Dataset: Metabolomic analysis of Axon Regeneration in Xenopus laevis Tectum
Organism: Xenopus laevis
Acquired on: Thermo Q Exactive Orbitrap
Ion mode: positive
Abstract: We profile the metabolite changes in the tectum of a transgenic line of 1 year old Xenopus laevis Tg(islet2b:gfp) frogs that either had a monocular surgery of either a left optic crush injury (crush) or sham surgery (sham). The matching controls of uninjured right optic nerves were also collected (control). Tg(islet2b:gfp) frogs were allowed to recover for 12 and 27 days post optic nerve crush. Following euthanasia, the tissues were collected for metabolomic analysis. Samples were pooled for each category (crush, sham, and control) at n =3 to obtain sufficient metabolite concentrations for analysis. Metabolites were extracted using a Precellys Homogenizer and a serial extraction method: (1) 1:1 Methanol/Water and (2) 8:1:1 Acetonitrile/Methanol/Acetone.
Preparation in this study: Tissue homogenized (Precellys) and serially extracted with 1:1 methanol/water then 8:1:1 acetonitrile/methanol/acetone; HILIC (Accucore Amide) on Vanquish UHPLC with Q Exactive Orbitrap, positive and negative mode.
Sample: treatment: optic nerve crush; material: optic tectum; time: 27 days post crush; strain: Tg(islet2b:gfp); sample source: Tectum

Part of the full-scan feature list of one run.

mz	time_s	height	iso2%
193.1332	177	1.5e5	-
140.0679	177	1.4e5	-
214.2161	177	1.4e5	-
956.5594	177	1.4e5	-
614.4455	177	1.4e5	-
774.5404	177	1.4e5	-
916.5652	177	1.4e5	-
369.3829	177	1.4e5	-
625.3898	177	1.4e5	-
222.1694	177	1.4e5	-
581.2550	177	1.4e5	-
283.1743	177	1.4e5	-
763.3770	177	1.4e5	-
117.1023	177	1.4e5	-
155.1539	177	1.4e5	-
468.3883	177	1.3e5	-
836.5200	177	1.3e5	-
400.3045	177	1.3e5	-
439.1902	177	1.3e5	-
120.0808	177	1.3e5	-
495.0890	177	1.3e5	-
252.1434	177	1.3e5	-
196.1440	177	1.3e5	-
677.3221	177	1.3e5	-
138.0659	177	1.3e5	-
210.1345	177	1.3e5	-
195.0984	177	1.3e5	-
438.3777	177	1.3e5	-
387.0860	177	1.3e5	-
635.3645	177	1.2e5	-
421.3159	177	1.2e5	-
697.3592	177	1.2e5	-
460.2677	177	1.2e5	-
482.4037	177	1.2e5	-
516.3001	177	1.2e5	-
933.4632	177	1.1e5	-
745.4172	177	1.1e5	-
354.4084	177	1.1e5	-
200.2005	177	1.1e5	-
833.4694	177	1.1e5	-
148.0965	177	1.1e5	-
159.1125	177	1.1e5	-
296.2424	177	1.1e5	-
659.5813	177	1.1e5	-
336.2734	177	1.1e5	-
719.4638	177	1.1e5	-
570.4195	177	1.1e5	-
768.5509	177	1.0e5	-
550.6267	177	1.0e5	-
659.3511	177	1.0e5	-
834.5754	177	1.0e5	-
460.3098	177	1.0e5	-
777.5052	177	1.0e5	-
82.0530	177	1.0e5	-
571.2992	177	1.0e5	-
87.1002	181	4.2e5	-
81.0452	181	3.6e5	-
69.0453	181	3.1e5	-
285.3272	181	9.0e4	-
90.9770	181	7.3e4	-
272.1849	183	1.3e5	-
146.1172	187	2.9e5	-
273.1664	187	1.6e5	-
217.1041	187	1.5e5	-
118.0862	187	1.2e5	-
261.1301	187	1.2e5	-
453.2082	187	7.4e4	-
136.0615	187	7.2e4	-
409.1822	187	6.8e4	-
497.2344	187	6.6e4	-
313.1975	187	5.8e4	-
233.2005	188	4.4e5	-
300.3251	188	4.3e5	-
305.3022	188	4.1e5	-
257.3024	188	2.3e5	-
346.3093	188	2.2e5	-
353.1442	188	2.1e5	-
279.0925	188	2.1e5	-
263.0881	188	1.9e5	-
141.1383	188	1.6e5	-
139.1226	188	1.3e5	-
314.3043	188	1.2e5	-
318.2782	188	1.1e5	-
114.0662	188	1.1e5	-
284.3237	188	1.0e5	-
393.2082	188	7.2e4	-
195.1487	188	7.2e4	-
374.3406	188	6.7e4	-
433.2823	188	6.7e4	-
352.1813	188	6.4e4	-
270.2783	188	6.4e4	-
321.1300	188	5.7e4	-
203.1749	188	5.5e4	-
577.4122	188	5.4e4	-
83.0608	189	4.1e5	-
100.1123	196	4.8e5	-
79.9901	196	4.3e5	-
760.5828	196	3.0e5	12
88.1124	196	2.4e5	-
95.0606	196	2.0e5	-
146.1172	196	1.9e5	2
806.5669	196	1.8e5	18
282.3146	196	1.8e5	-
342.3355	196	1.1e5	-
81.0451	196	1.0e5	-
782.5672	196	1.0e5	6
87.1001	196	1.0e5	-
123.0790	196	9.3e4	-
758.5671	196	8.2e4	-
284.3237	196	7.9e4	-
217.1040	196	7.6e4	-
780.5514	196	6.8e4	-
732.5514	198	3.2e5	8
104.1071	200	5.2e5	-
74.0969	204	6.0e5	-
83.0608	204	5.5e5	-
102.0915	204	3.4e5	-
100.1123	204	2.6e5	-
79.9902	204	1.6e5	-
95.0606	204	9.1e4	-
105.1105	204	7.9e4	-
88.1124	204	6.9e4	-
81.0451	204	6.4e4	-
123.0790	204	6.1e4	-
87.1001	204	6.0e4	-
256.2989	205	2.6e5	-
248.2212	205	7.6e4	-
146.1171	205	7.4e4	-
105.0424	211	4.0e5	-
102.0915	211	2.1e5	-
79.9902	211	1.4e5	-
95.0606	212	6.5e4	-
83.0608	218	3.3e5	-
100.1123	218	3.1e5	-
105.0424	218	3.0e5	-
102.0915	218	1.8e5	-
79.9901	218	8.3e4	-
95.0606	218	5.9e4	-
301.2839	223	2.7e5	-
329.3150	223	1.6e5	-
102.1279	226	1.6e5	-
102.0915	228	2.5e5	-
79.9901	228	1.2e5	-
95.0606	228	6.4e4	-
301.2838	231	3.2e5	-
113.1073	231	9.3e4	-
522.3536	231	8.0e4	-
146.1171	231	7.4e4	7
137.0454	231	5.8e4	-
496.3379	232	8.4e4	-
494.3223	232	5.7e4	-
105.0424	235	5.7e5	-
83.0607	236	5.4e5	-
100.1122	236	5.4e5	-
74.0969	236	5.1e5	-
79.9901	236	1.3e5	-
95.0606	236	9.3e4	-
105.1105	236	9.0e4	-
103.1312	236	7.7e4	-
88.1124	236	7.2e4	-
87.1001	236	6.0e4	-
81.0451	236	5.8e4	-
118.1226	237	1.5e5	-
158.1535	237	7.9e4	-
141.1382	237	7.6e4	-
113.1073	238	2.8e5	-
158.1535	239	1.0e5	-
113.1073	243	3.2e5	-
167.1538	243	7.9e4	-
342.3354	243	7.6e4	-
282.3146	243	6.5e4	-
74.0969	245	3.4e5	-
153.0897	248	6.1e5	34
113.1073	248	5.6e5	-
74.0969	248	5.2e5	-
118.1225	248	5.1e5	-
332.3299	248	4.7e5	3
304.2987	248	3.5e5	2
102.0915	248	2.9e5	-
298.3094	248	2.4e5	-
256.2989	248	2.4e5	-
117.1134	248	1.3e5	7
111.0917	248	1.3e5	-
360.3611	248	1.2e5	-
146.1171	248	1.1e5	7
167.1538	248	1.1e5	-
79.9901	248	1.1e5	-
342.3354	248	1.1e5	-
196.1569	248	1.0e5	33
246.2055	248	9.8e4	-
282.3145	248	9.7e4	-
300.3250	248	9.0e4	-
176.1388	248	7.2e4	-
337.1451	248	6.7e4	-
168.1257	248	6.7e4	30
125.1071	248	6.4e4	-
263.0880	248	6.1e4	-
88.1124	248	5.6e4	-
113.1073	252	1.7e5	-
83.0608	260	1.3e5	-
